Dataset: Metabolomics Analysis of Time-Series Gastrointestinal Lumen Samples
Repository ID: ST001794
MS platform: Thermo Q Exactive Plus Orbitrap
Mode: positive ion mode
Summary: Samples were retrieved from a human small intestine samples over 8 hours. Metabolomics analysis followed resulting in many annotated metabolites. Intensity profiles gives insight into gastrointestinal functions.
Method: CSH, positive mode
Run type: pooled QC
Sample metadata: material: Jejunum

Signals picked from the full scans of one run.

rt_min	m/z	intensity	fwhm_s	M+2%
5.83	196.181	1.9e5	15	-
5.83	792.599	1.5e5	3	-
5.83	297.291	1.3e5	16	-
5.85	420.887	2.9e5	23	-
5.86	692.483	6.4e5	4	15
5.86	776.577	6.4e5	5	14
5.86	603.314	1.9e5	4	-
5.86	762.562	6.9e5	5	16
5.86	720.515	5.6e5	4	16
5.86	547.348	2.6e5	5	-
5.86	663.499	2.3e5	7	-
5.86	675.457	2.0e5	4	-
5.86	936.753	1.5e5	7	-
5.86	414.870	1.4e5	3	-
5.87	977.619	1.3e5	3	-
5.89	589.342	1.8e5	5	-
5.89	964.786	1.4e5	5	-
5.89	239.226	1.4e5	12	-
5.89	217.106	1.3e5	13	-
5.89	429.242	6.5e5	23	-
5.89	608.527	5.6e5	4	-
5.89	593.456	5.4e5	4	-
5.89	588.501	4.4e5	6	-
5.89	629.457	2.8e5	4	-
5.89	941.710	2.3e5	7	-
5.89	318.242	2.1e5	19	-
5.89	636.559	1.7e5	4	-
5.89	969.741	1.4e5	5	-
5.89	297.263	1.3e5	2	-
5.90	135.102	7.5e5	23	-
5.90	652.554	2.8e5	4	-
5.92	515.415	2.5e5	4	-
5.92	589.505	1.7e5	5	-
5.93	812.620	7.6e5	5	-
5.93	774.604	4.0e5	7	-
5.93	616.534	3.7e5	6	-
5.93	602.520	2.7e5	4	-
5.93	158.965	2.7e5	23	-
5.93	294.940	2.6e5	21	-
5.93	356.911	2.4e5	23	-
5.93	668.622	2.4e5	5	-
5.93	803.547	2.2e5	16	-
5.93	560.473	8.9e5	4	-
5.93	213.229	1.8e5	4	-
5.93	553.371	1.7e5	4	-
5.93	538.541	1.7e5	4	-
5.93	214.958	1.6e5	5	-
5.93	225.197	1.6e5	17	-
5.94	532.441	7.7e5	5	-
5.94	362.928	5.4e5	23	-
5.94	214.110	3.6e5	26	-
5.94	424.898	1.8e5	20	-
5.94	582.596	1.7e5	4	-
5.94	559.520	1.7e5	4	-
5.94	278.894	1.6e5	20	-
5.94	196.162	1.3e5	22	-
5.95	813.624	3.8e5	5	-
5.95	279.233	3.6e5	5	-
5.95	472.904	2.7e5	23	-
5.95	540.537	2.6e5	5	-
5.95	562.519	2.4e5	4	-
5.95	624.643	1.5e5	4	-
5.95	638.659	1.4e5	3	-
5.95	354.896	1.4e5	2	-
5.95	252.047	1.2e5	6	-
5.96	288.923	5.3e5	25	-
5.96	537.537	4.4e5	5	-
5.96	540.892	2.5e5	14	-
5.96	430.245	1.7e5	15	-
5.96	598.850	1.3e5	12	-
5.97	430.915	5.1e5	23	-
5.97	721.563	5.0e5	5	-
5.97	216.924	4.5e5	24	-
5.97	352.899	2.8e5	21	-
5.97	346.882	1.4e5	12	-
5.97	398.899	1.4e5	16	-
5.97	211.195	1.2e5	4	-
5.97	683.525	4.9e5	5	17
5.97	242.122	2.5e5	19	-
5.97	415.274	2.2e5	23	-
5.97	315.211	1.5e5	5	-
5.97	210.059	1.5e5	2	-
5.97	258.151	1.3e5	3	-
5.98	488.874	1.9e5	18	-
5.98	748.648	1.9e5	3	-
5.98	214.116	1.4e5	6	-
5.98	498.903	1.3e5	5	-
5.99	706.601	3.4e5	4	-
5.99	614.486	1.8e5	3	-
5.99	196.181	1.7e5	3	-
5.99	180.103	1.3e5	9	-
6.00	655.473	5.3e5	2	9
6.00	214.071	3.2e5	35	-
6.00	228.106	3.0e5	26	-
6.00	608.879	1.9e5	15	-
6.00	662.575	4.9e5	2	-
6.00	158.035	1.5e5	25	-
6.00	609.531	1.3e5	2	-
6.01	702.417	5.6e5	3	-
6.01	1301.947	3.6e5	3	-
